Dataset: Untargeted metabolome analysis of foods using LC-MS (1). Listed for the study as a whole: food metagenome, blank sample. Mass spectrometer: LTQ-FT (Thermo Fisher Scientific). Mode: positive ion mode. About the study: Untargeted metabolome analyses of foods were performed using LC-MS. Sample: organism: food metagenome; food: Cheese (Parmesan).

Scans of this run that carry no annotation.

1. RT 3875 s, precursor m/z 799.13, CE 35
m/z       intensity
===================
405.996   57
550.651   25
643.508   36
684.606   19
713.667   25
755.442   22
763.445   41
768.533   38
769.173   21
770.119   19
770.862   32
772.466   30
773.192   21
779.158   100
781.536   78
783.632   28
785.310   31
789.345   18

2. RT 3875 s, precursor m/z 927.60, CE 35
m/z       intensity
===================
810.703   62
811.623   49
818.739   32
826.464   45
837.192   31
848.056   44
859.617   26
869.448   32
880.287   41
881.138   37
881.809   39
890.329   60
892.202   41
902.717   100
908.076   62
908.872   57
913.811   45
914.728   42

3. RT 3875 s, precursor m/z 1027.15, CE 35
m/z       intensity
===================
810.600   33
910.260   19
923.578   29
942.115   32
956.200   22
960.527   20
962.702   18
967.527   19
971.245   25
978.802   20
993.184   18
994.596   18
1000.576  24
1001.585  60
1002.492  44
1006.521  59
1008.857  100
1011.249  28

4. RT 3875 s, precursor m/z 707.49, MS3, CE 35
m/z       intensity
===================
393.229   17
483.418   5
552.486   6
570.681   5
588.528   13
594.588   18
598.461   10
608.433   18
619.650   15
632.982   7
634.017   14
667.625   5
688.351   19
692.242   100
692.866   26
694.043   78
698.274   48
699.425   16

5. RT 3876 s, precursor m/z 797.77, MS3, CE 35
m/z       intensity
===================
389.610   9
516.863   4
532.872   32
635.159   15
639.638   6
649.620   4
654.555   7
667.542   10
683.087   3
695.908   20
734.574   5
753.174   9
759.300   8
760.169   39
766.632   100
770.361   3
776.528   16
781.795   5

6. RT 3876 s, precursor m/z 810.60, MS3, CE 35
m/z       intensity
===================
240.234   12
243.325   27
274.715   13
305.088   11
321.224   34
360.241   24
436.181   20
473.541   7
474.486   59
499.342   53
516.631   100
563.221   10
569.453   33
619.520   42
679.476   23
697.893   31
792.594   9
793.549   41

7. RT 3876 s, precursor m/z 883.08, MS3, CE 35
m/z       intensity
===================
494.642   17
599.375   22
760.092   71
770.530   80
802.699   38
803.570   100
869.394   18

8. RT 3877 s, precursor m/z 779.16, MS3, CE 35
m/z       intensity
===================
376.228   19
534.316   11
563.090   78
565.902   35
567.601   8
572.133   43
682.856   14
695.362   100
760.426   21

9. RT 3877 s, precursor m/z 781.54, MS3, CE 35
m/z       intensity
===================
338.592   25
736.087   85
742.784   100

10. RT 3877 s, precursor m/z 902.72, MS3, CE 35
m/z       intensity
===================
389.220   100
656.193   95

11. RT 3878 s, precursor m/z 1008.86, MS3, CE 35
m/z       intensity
===================
703.275   32
797.141   42
821.402   19
823.579   8
837.273   37
960.618   100
976.706   12
978.294   28
983.319   58

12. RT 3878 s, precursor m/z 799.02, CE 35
m/z       intensity
===================
406.210   51
668.212   71
682.433   39
713.624   52
733.976   46
734.660   51
738.843   60
755.538   41
760.186   57
763.781   65
765.070   59
766.879   100
769.617   67
774.660   63
778.909   48
781.529   49
785.211   79
788.309   59

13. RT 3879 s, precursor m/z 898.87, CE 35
m/z       intensity
===================
739.091   37
760.464   33
770.130   34
810.727   100
811.722   34
821.696   27
831.107   35
835.122   82
837.321   42
859.924   37
863.072   32
864.788   99
869.489   27
874.595   73
878.611   54
880.906   99
882.166   39
883.155   49

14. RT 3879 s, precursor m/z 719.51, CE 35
m/z       intensity
===================
405.944   15
550.778   5
642.971   4
644.534   3
648.045   5
665.367   5
691.859   8
694.361   4
697.782   3
698.479   5
702.275   5
704.554   12
705.618   15
706.363   17
707.379   100
708.454   11
709.321   94
710.425   8

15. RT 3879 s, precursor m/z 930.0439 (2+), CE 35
m/z       intensity
===================
583.429   34
682.462   15
725.558   22
733.207   23
831.012   20
838.630   22
871.699   19
880.528   100
907.998   20
908.656   31
912.383   18
951.596   17
1021.626  28
1134.649  49
1235.707  14
1276.694  36
1363.712  23
1464.705  32

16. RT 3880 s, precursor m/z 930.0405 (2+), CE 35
m/z       intensity
===================
583.455   73
725.568   35
732.880   63
830.991   81
854.220   98
880.510   69
906.914   34
908.505   86
912.054   42
912.774   41
918.180   43
1023.907  35
1034.297  52
1134.873  77
1177.708  32
1276.733  57
1363.814  32
1464.708  100

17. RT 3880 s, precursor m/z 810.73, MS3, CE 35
m/z       intensity
===================
211.914   21
278.241   17
312.630   10
499.617   13
516.275   25
517.386   33
520.064   30
534.857   30
593.328   18
630.297   12
651.516   60
652.409   11
679.413   100
680.180   33
697.410   44
702.855   13
713.841   23
793.922   62

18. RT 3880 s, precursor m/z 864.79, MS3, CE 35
m/z       intensity
===================
467.163   6
664.771   26
712.671   23
735.833   19
757.716   7
827.902   100
843.017   27
844.321   28

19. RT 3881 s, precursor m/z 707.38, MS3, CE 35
m/z       intensity
===================
469.395   3
499.342   12
554.631   6
608.528   7
656.024   3
667.739   3
676.219   8
679.450   15
686.285   18
691.615   31
694.085   100
695.997   6
696.609   9

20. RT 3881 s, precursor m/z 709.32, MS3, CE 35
m/z       intensity
===================
221.136   15
474.641   14
517.974   21
560.744   11
592.142   11
602.515   19
639.733   42
648.458   12
667.582   43
672.810   29
673.572   27
679.598   60
680.474   44
683.950   34
692.677   100
694.367   10
698.727   18
701.268   39

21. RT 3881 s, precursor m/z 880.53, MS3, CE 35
m/z       intensity
===================
314.399   29
397.337   41
506.879   9
525.394   19
582.474   21
583.380   44
626.406   21
681.962   88
682.596   6
722.461   9
732.871   100
734.335   12
852.657   36
863.263   88
863.951   26
868.140   81

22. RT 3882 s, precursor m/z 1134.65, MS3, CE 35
m/z       intensity
===================
341.971   53
408.858   61
455.157   49
524.773   49
550.024   34
583.620   100
621.700   51
666.431   36
682.643   58
699.700   36
734.700   64
759.475   90
780.557   87
792.584   98
922.546   57
1003.800  85
1106.940  75
1116.506  68

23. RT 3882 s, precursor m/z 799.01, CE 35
m/z       intensity
===================
405.834   37
550.481   36
644.014   48
739.537   32
759.525   81
762.677   80
765.475   31
768.677   32
771.214   55
774.456   32
777.219   45
779.363   95
780.154   56
781.566   79
783.297   100
785.069   75
788.333   52
789.187   31

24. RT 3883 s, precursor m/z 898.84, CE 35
m/z       intensity
===================
701.549   21
767.820   13
787.453   12
810.558   100
811.598   53
814.712   34
826.011   12
835.367   41
853.836   15
859.886   23
863.836   15
864.840   40
865.502   11
869.397   14
876.550   16
878.161   12
880.487   61
883.082   77

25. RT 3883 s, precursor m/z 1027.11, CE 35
m/z       intensity
===================
810.608   50
923.708   30
931.992   33
945.875   29
956.023   21
960.557   92
961.973   31
962.972   58
964.030   23
971.470   40
982.032   63
986.572   26
991.027   30
993.342   34
1001.044  50
1001.999  100
1006.343  24
1009.115  66

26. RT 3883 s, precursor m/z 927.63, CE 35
m/z       intensity
===================
770.739   58
810.609   75
811.881   40
815.076   34
818.898   71
837.354   41
860.399   41
869.497   33
875.282   33
880.132   52
890.326   39
893.198   52
899.062   100
902.869   47
906.319   65
907.686   39
913.817   74
914.695   40

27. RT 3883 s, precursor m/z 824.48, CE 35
m/z       intensity
===================
406.228   17
739.288   13
759.354   18
778.002   22
782.689   12
784.008   14
788.658   12
794.707   13
795.595   18
797.630   21
799.536   76
803.210   23
805.634   25
810.563   100
811.574   65
812.226   42
813.691   44
814.667   20

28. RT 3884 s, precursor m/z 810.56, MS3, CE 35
m/z       intensity
===================
402.489   12
434.355   17
473.375   21
488.595   23
499.610   48
516.388   54
535.344   20
593.406   11
652.716   13
662.695   33
664.445   15
679.585   23
697.499   46
698.649   20
765.645   24
776.457   25
788.780   100
793.567   30

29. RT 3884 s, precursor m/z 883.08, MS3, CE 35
m/z       intensity
===================
314.336   75
519.361   100
783.624   65
820.962   63
832.943   26
857.768   72

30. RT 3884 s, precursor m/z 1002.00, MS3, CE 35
m/z       intensity
===================
397.289   27
532.155   20
552.430   22
567.508   35
632.639   12
713.810   17
739.987   12
810.724   100
811.635   20
812.719   23
847.379   18
851.802   34
859.555   50
908.822   19
915.873   47
952.787   41
979.821   30
992.860   32
